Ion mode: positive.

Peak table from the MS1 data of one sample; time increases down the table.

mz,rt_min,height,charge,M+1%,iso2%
584.611,17.33,5.0e1,-,-,-
699.642,17.33,4.4e1,-,-,-
493.451,17.33,2.7e1,-,-,-
454.442,17.33,1.5e1,-,-,-
546.501,17.34,6.6e1,-,-,-
706.712,17.34,6.5e1,-,-,-
583.598,17.34,6.4e1,-,-,-
651.655,17.34,5.8e1,-,-,-
730.704,17.34,5.4e1,-,-,-
702.873,17.34,5.2e1,-,-,-
673.642,17.34,4.9e1,-,-,-
555.565,17.34,4.5e1,-,-,-
513.517,17.34,2.9e1,-,-,-
938.777,17.34,2.5e1,-,-,-
478.427,17.34,2.4e1,-,-,-
502.426,17.34,2.0e1,-,-,-
313.239,17.34,1.9e1,-,-,-
704.704,17.34,6.5e1,-,-,-
586.531,17.34,6.5e1,-,-,-
665.668,17.34,6.4e1,-,-,-
670.618,17.34,6.1e1,-,-,-
506.473,17.34,5.1e1,-,-,-
541.550,17.34,4.5e1,-,-,-
533.473,17.34,4.1e1,-,-,-
326.878,17.34,3.2e1,-,-,-
715.668,17.34,3.2e1,-,-,-
478.444,17.34,2.9e1,-,-,-
186.146,17.34,2.2e1,-,-,-
393.310,17.34,2.2e1,-,-,-
498.900,17.35,7.2e1,-,-,-
649.630,17.35,7.0e1,-,-,-
443.338,17.35,6.1e1,-,-,-
704.692,17.35,6.0e1,-,-,-
654.591,17.35,5.0e1,-,-,-
587.515,17.35,4.8e1,-,-,-
613.546,17.35,4.7e1,-,-,-
605.899,17.35,3.7e1,-,-,-
452.422,17.35,3.2e1,-,-,-
906.831,17.35,3.1e1,-,-,-
1074.732,17.35,2.4e1,-,-,-
1006.764,17.35,1.9e1,-,-,-
718.698,17.36,5.8e1,-,-,-
689.668,17.36,5.2e1,-,-,-
511.499,17.36,4.3e1,-,-,-
530.467,17.36,3.8e1,-,-,-
537.914,17.36,2.7e1,-,-,-
603.562,17.37,7.4e1,-,-,-
539.536,17.37,6.0e1,-,-,-
535.501,17.37,5.7e1,-,-,-
561.516,17.37,5.0e1,-,-,-
598.626,17.37,4.2e1,-,-,-
480.453,17.37,4.0e1,-,-,-
507.467,17.37,3.3e1,-,-,-
667.699,17.37,3.0e1,-,-,-
472.485,17.37,2.0e1,-,-,-
563.532,17.38,7.4e1,-,-,-
838.841,17.38,4.4e1,-,-,-
498.505,17.38,4.2e1,-,-,-
721.582,17.38,4.0e1,-,-,-
809.859,17.38,3.1e1,-,-,-
735.764,17.38,2.3e1,-,-,-
543.556,17.38,2.3e1,-,-,-
462.857,17.38,2.2e1,-,-,-
598.832,17.38,1.5e1,-,-,-
369.303,17.38,1.4e1,-,-,-
510.497,17.39,7.4e1,-,-,-
551.531,17.39,7.3e1,-,-,-
399.316,17.39,6.6e1,-,-,-
587.524,17.39,5.5e1,-,-,-
519.459,17.39,3.5e1,-,-,-
719.688,17.39,3.0e1,-,-,-
666.806,17.39,2.9e1,-,-,-
938.756,17.39,2.7e1,-,-,-
170.095,17.39,1.8e1,-,-,-
838.821,17.39,5.2e1,-,-,-
691.691,17.39,4.6e1,-,-,-
570.477,17.39,4.3e1,-,-,-
974.810,17.39,3.0e1,-,-,-
741.886,17.39,3.0e1,-,-,-
470.465,17.39,2.5e1,-,-,-
102.131,17.39,1.7e1,-,-,-
498.904,17.40,7.7e1,-,-,-
686.658,17.40,7.0e1,-,-,-
553.544,17.40,6.4e1,-,-,-
532.480,17.40,6.3e1,-,-,-
714.679,17.40,6.2e1,-,-,-
625.634,17.40,4.7e1,-,-,-
542.556,17.40,4.2e1,-,-,-
584.497,17.40,3.7e1,-,-,-
764.521,17.40,3.6e1,-,-,-
673.882,17.40,2.7e1,-,-,-
700.670,17.41,7.3e1,-,-,-
720.721,17.41,5.2e1,-,-,-
464.427,17.41,2.6e1,-,-,-
483.454,17.41,2.2e1,-,-,-
485.493,17.41,1.8e1,-,-,-
453.402,17.41,1.5e1,-,-,-
633.608,17.42,6.9e1,-,-,-
597.615,17.42,6.4e1,-,-,-
549.515,17.42,6.2e1,-,-,-
413.275,17.42,5.5e1,-,-,-
129.988,17.42,4.5e1,-,-,-
671.627,17.42,4.4e1,-,-,-
744.726,17.42,4.1e1,-,-,-
559.494,17.42,3.7e1,-,-,-
497.479,17.42,2.6e1,-,-,-
493.441,17.42,2.2e1,-,-,-
541.435,17.42,2.2e1,-,-,-
385.285,17.42,2.2e1,-,-,-
479.424,17.42,1.7e1,-,-,-
565.539,17.43,7.5e1,-,-,-
570.589,17.43,6.8e1,-,-,-
546.504,17.43,6.2e1,-,-,-
655.594,17.43,4.2e1,-,-,-
722.756,17.43,2.4e1,-,-,-
486.490,17.43,2.1e1,-,-,-
569.584,17.44,5.3e1,-,-,-
712.660,17.44,4.7e1,1,54,-
537.906,17.44,3.2e1,-,-,-
764.530,17.44,2.8e1,-,-,-
543.456,17.44,2.7e1,-,-,-
778.588,17.44,1.4e1,-,-,-
686.644,17.45,7.1e1,-,-,-
443.330,17.45,5.0e1,-,-,-
469.921,17.45,4.9e1,-,-,-
561.506,17.45,4.7e1,-,-,-
663.471,17.45,4.3e1,-,-,-
938.767,17.45,2.7e1,-,-,-
740.672,17.45,2.4e1,-,-,-
628.581,17.45,7.7e1,-,-,-
692.695,17.45,7.0e1,-,-,-
572.508,17.45,6.7e1,-,-,-
571.489,17.45,4.0e1,-,-,-
730.712,17.45,3.8e1,-,-,-
456.458,17.45,2.2e1,-,-,-
705.695,17.46,4.3e1,-,-,-
425.364,17.46,4.3e1,-,-,-
598.522,17.46,4.0e1,-,-,-
802.776,17.46,3.6e1,-,-,-
468.452,17.46,2.6e1,-,-,-
555.442,17.46,2.2e1,-,-,-
520.485,17.47,6.3e1,-,-,-
629.559,17.47,6.3e1,-,-,-
611.625,17.47,6.2e1,-,-,-
561.511,17.47,5.4e1,-,-,-
707.682,17.47,4.6e1,-,-,-
732.738,17.47,4.5e1,1,57,-
357.258,17.47,2.1e1,-,-,-
614.563,17.48,7.6e1,-,-,-
675.656,17.48,6.4e1,-,-,-
677.671,17.48,6.0e1,-,-,-
547.494,17.48,5.2e1,-,-,-
657.604,17.48,5.1e1,-,-,-
525.522,17.48,4.4e1,-,-,-
724.673,17.48,3.4e1,-,-,-
505.440,17.48,3.3e1,-,-,-
569.454,17.48,1.9e1,-,-,-
680.686,17.49,7.6e1,-,-,-
496.480,17.49,6.3e1,-,-,-
704.694,17.49,6.0e1,-,-,-
741.862,17.49,3.7e1,-,-,-
598.512,17.49,3.7e1,-,-,-
478.427,17.49,2.4e1,-,-,-
500.518,17.49,2.4e1,-,-,-
147.933,17.49,2.2e1,-,-,-
718.712,17.50,5.6e1,-,-,-
698.648,17.50,4.9e1,-,-,-
714.690,17.50,4.8e1,-,-,-
726.693,17.50,2.8e1,-,-,-
355.280,17.50,2.6e1,-,-,-
694.479,17.50,2.6e1,-,-,-
466.444,17.50,2.5e1,-,-,-
733.704,17.50,2.1e1,-,-,-
479.440,17.50,2.0e1,-,-,-
546.496,17.50,6.3e1,-,-,-
558.499,17.50,5.4e1,-,-,-
555.556,17.50,4.6e1,-,-,-
494.468,17.50,4.6e1,-,-,-
754.716,17.50,2.5e1,-,-,-
495.459,17.50,2.1e1,-,-,-
304.972,17.50,1.8e1,-,-,-
702.680,17.51,7.0e1,-,-,-
639.660,17.51,5.7e1,-,-,-
506.466,17.51,5.5e1,-,-,-
533.478,17.51,4.1e1,-,-,-
671.617,17.51,3.7e1,-,-,-
102.087,17.51,2.7e1,-,-,-
103.955,17.51,2.3e1,-,-,-
436.381,17.51,2.0e1,-,-,-
645.598,17.52,6.7e1,-,-,-
651.657,17.52,6.5e1,-,-,-
561.507,17.52,5.0e1,-,-,-
492.445,17.52,3.7e1,-,-,-
685.640,17.52,3.7e1,-,-,-
768.742,17.52,2.1e1,-,-,-
637.625,17.53,7.2e1,-,-,-
563.526,17.53,7.2e1,-,-,-
617.582,17.53,6.4e1,-,-,-
556.570,17.53,5.1e1,-,-,-
573.507,17.53,5.1e1,-,-,-
613.542,17.53,4.9e1,-,-,-
643.587,17.53,4.8e1,-,-,-
689.667,17.53,4.5e1,-,-,-
542.561,17.53,4.5e1,-,-,-
523.493,17.53,4.3e1,-,-,-
557.465,17.53,3.8e1,-,-,-
519.466,17.53,3.2e1,-,-,-
508.485,17.54,7.2e1,-,-,-
510.497,17.54,7.1e1,-,-,-
553.549,17.54,6.9e1,-,-,-
672.645,17.54,6.8e1,-,-,-
549.519,17.54,6.0e1,-,-,-
514.534,17.54,3.8e1,-,-,-
528.544,17.54,3.7e1,-,-,-
406.329,17.54,3.3e1,-,-,-
742.707,17.54,3.2e1,-,-,-
1013.820,17.54,1.9e1,-,-,-
357.264,17.54,1.6e1,-,-,-
577.542,17.55,7.7e1,-,-,-
534.497,17.55,7.3e1,-,-,-
684.643,17.55,5.4e1,-,-,-
659.625,17.55,5.1e1,-,-,-
421.327,17.55,5.1e1,-,-,-
537.512,17.55,5.0e1,-,-,-
708.709,17.55,4.9e1,-,-,-
625.647,17.55,4.7e1,-,-,-
547.491,17.55,4.7e1,-,-,-
484.483,17.55,4.4e1,-,-,-
707.702,17.55,3.9e1,-,-,-
730.722,17.55,3.8e1,-,-,-
773.818,17.55,2.9e1,-,-,-
673.884,17.55,2.8e1,-,-,-
481.451,17.55,2.5e1,-,-,-
503.446,17.55,2.5e1,-,-,-
611.505,17.55,2.4e1,-,-,-
688.659,17.56,7.4e1,-,-,-
615.559,17.56,5.9e1,-,-,-
665.658,17.56,5.4e1,-,-,-
802.782,17.56,5.1e1,-,-,-
518.473,17.56,4.7e1,-,-,-
521.476,17.56,4.0e1,-,-,-
544.488,17.56,4.0e1,-,-,-
511.490,17.56,3.5e1,-,-,-
480.453,17.56,3.5e1,-,-,-
516.460,17.56,2.5e1,-,-,-
513.403,17.56,2.5e1,-,-,-
313.229,17.56,2.1e1,-,-,-
691.679,17.56,5.1e1,-,-,-
498.499,17.56,4.3e1,-,-,-
599.521,17.56,4.2e1,-,-,-
494.462,17.56,3.7e1,-,-,-
509.499,17.56,3.5e1,-,-,-
507.468,17.56,3.4e1,-,-,-
626.658,17.56,3.2e1,-,-,-
756.730,17.56,2.7e1,-,-,-
452.411,17.56,2.0e1,-,-,-
597.603,17.57,5.8e1,-,-,-
702.691,17.57,4.9e1,-,-,-
679.683,17.57,4.8e1,-,-,-
535.497,17.57,4.3e1,-,-,-
687.646,17.57,4.1e1,-,-,-
715.680,17.57,3.0e1,-,-,-
355.285,17.57,2.2e1,-,-,-
381.331,17.57,2.0e1,-,-,-
565.550,17.58,7.2e1,-,-,-
573.516,17.58,5.0e1,-,-,-
702.871,17.59,7.6e1,-,-,-
129.988,17.59,4.2e1,-,-,-
726.682,17.59,3.5e1,-,-,-
686.441,17.59,2.8e1,-,-,-
468.446,17.59,2.3e1,-,-,-
149.932,17.59,1.9e1,-,-,-
495.460,17.59,1.8e1,-,-,-
587.516,17.60,5.5e1,-,-,-
525.517,17.60,4.7e1,-,-,-
598.513,17.60,2.7e1,-,-,-
531.381,17.60,2.1e1,-,-,-
513.513,17.60,2.0e1,-,-,-
902.737,17.60,1.8e1,-,-,-
102.128,17.61,6.6e1,-,-,-
728.705,17.61,4.4e1,-,-,-
100.111,17.61,3.5e1,-,-,-
514.525,17.61,2.8e1,-,-,-
556.476,17.61,2.6e1,-,-,-
105.956,17.61,2.5e1,-,-,-
447.909,17.61,2.1e1,-,-,-
651.877,17.61,1.9e1,-,-,-
603.563,17.61,6.2e1,-,-,-
533.469,17.61,3.6e1,-,-,-
1006.764,17.61,3.4e1,-,-,-
186.151,17.61,3.2e1,-,-,-
743.702,17.61,2.1e1,-,-,-
896.787,17.61,1.6e1,-,-,-
456.443,17.61,1.4e1,-,-,-
595.599,17.62,6.5e1,-,-,-
688.674,17.62,6.2e1,-,-,-
673.885,17.62,4.2e1,-,-,-
558.495,17.62,4.1e1,-,-,-
625.517,17.62,2.8e1,-,-,-
468.104,17.63,6.9e1,-,-,-
741.868,17.63,5.2e1,-,-,-
406.331,17.63,3.8e1,-,-,-
1278.693,17.63,2.8e1,-,-,-
818.779,17.63,2.4e1,-,-,-
490.443,17.63,2.1e1,-,-,-
393.298,17.63,2.0e1,-,-,-
796.758,17.63,1.9e1,-,-,-
804.780,17.63,1.8e1,-,-,-
718.697,17.64,4.0e1,-,-,-
598.834,17.64,2.7e1,-,-,-
964.779,17.64,2.3e1,-,-,-
840.834,17.64,1.8e1,-,-,-
704.694,17.65,6.0e1,-,-,-
809.864,17.65,4.7e1,-,-,-
870.771,17.65,4.6e1,-,-,-
975.812,17.65,2.5e1,-,-,-
499.909,17.65,2.1e1,-,-,-
604.861,17.65,1.7e1,-,-,-
216.923,17.65,1.5e1,-,-,-
629.568,17.66,5.5e1,-,-,-
551.537,17.66,4.9e1,-,-,-
535.504,17.66,4.1e1,-,-,-
1450.707,17.66,3.3e1,-,-,-
1111.775,17.66,2.7e1,-,-,-
628.574,17.66,6.7e1,-,-,-
1314.746,17.66,5.1e1,-,-,-
877.849,17.66,4.4e1,-,-,-
1142.731,17.66,4.3e1,-,-,-
701.663,17.66,3.3e1,-,-,-
1217.798,17.66,2.6e1,-,-,-
1353.766,17.66,2.5e1,-,-,-
828.810,17.66,1.9e1,-,-,-
536.867,17.66,1.8e1,-,-,-
1586.699,17.66,1.8e1,-,-,-
614.560,17.67,6.6e1,-,-,-
1246.771,17.67,5.3e1,-,-,-
654.606,17.67,5.3e1,-,-,-
945.835,17.67,4.3e1,-,-,-
954.783,17.67,1.9e1,-,-,-
1262.725,17.67,1.4e1,-,-,-
686.654,17.68,6.1e1,-,-,-
1246.755,17.68,6.0e1,-,-,-
506.472,17.68,4.3e1,-,-,-
990.761,17.68,2.0e1,-,-,-
1178.779,17.69,6.2e1,-,-,-
469.923,17.69,5.8e1,-,-,-
605.898,17.69,5.2e1,-,-,-
496.476,17.69,4.8e1,-,-,-
611.616,17.69,4.7e1,-,-,-
683.613,17.69,3.0e1,-,-,-
509.479,17.69,2.9e1,-,-,-
242.929,17.69,2.9e1,-,-,-
922.791,17.69,2.4e1,-,-,-
1212.775,17.69,1.5e1,-,-,-
575.530,17.70,6.2e1,-,-,-
599.524,17.70,4.5e1,-,-,-
698.646,17.70,4.1e1,-,-,-
1013.829,17.70,3.5e1,-,-,-
1216.760,17.70,3.5e1,1,89,-
1074.732,17.70,3.2e1,-,-,-
406.342,17.70,2.9e1,-,-,-
530.835,17.70,2.5e1,-,-,-
294.944,17.70,2.3e1,-,-,-
663.656,17.71,5.9e1,-,-,-
520.484,17.71,5.4e1,-,-,-
643.590,17.71,5.4e1,-,-,-
689.656,17.71,4.6e1,-,-,-
710.661,17.71,4.0e1,-,-,-
598.622,17.71,3.6e1,-,-,-
640.662,17.71,3.3e1,-,-,-
666.801,17.71,2.9e1,-,-,-
516.453,17.71,2.6e1,-,-,-
446.882,17.71,2.5e1,-,-,-
734.781,17.72,6.9e1,-,-,-
569.577,17.72,5.4e1,-,-,-
539.523,17.72,5.3e1,-,-,-
537.913,17.72,4.4e1,-,-,-
871.779,17.72,1.9e1,-,-,-
227.953,17.72,1.9e1,-,-,-
522.501,17.72,7.4e1,-,-,-
642.587,17.72,5.9e1,-,-,-
561.518,17.72,5.2e1,-,-,-
544.488,17.72,4.3e1,-,-,-
641.575,17.72,4.2e1,-,-,-
809.854,17.72,3.9e1,-,-,-
1081.798,17.72,2.6e1,-,-,-
1059.758,17.72,1.3e1,-,-,-
577.540,17.73,7.4e1,-,-,-
560.514,17.73,6.7e1,-,-,-
716.697,17.73,5.5e1,-,-,-
401.940,17.73,4.4e1,-,-,-
492.456,17.73,3.3e1,-,-,-
731.701,17.73,2.5e1,-,-,-
484.490,17.73,2.4e1,-,-,-
378.900,17.73,1.5e1,-,-,-
645.600,17.74,6.5e1,-,-,-
728.703,17.74,6.0e1,-,-,-
802.800,17.74,4.1e1,-,-,-
530.843,17.74,2.2e1,-,-,-
313.233,17.74,1.9e1,-,-,-
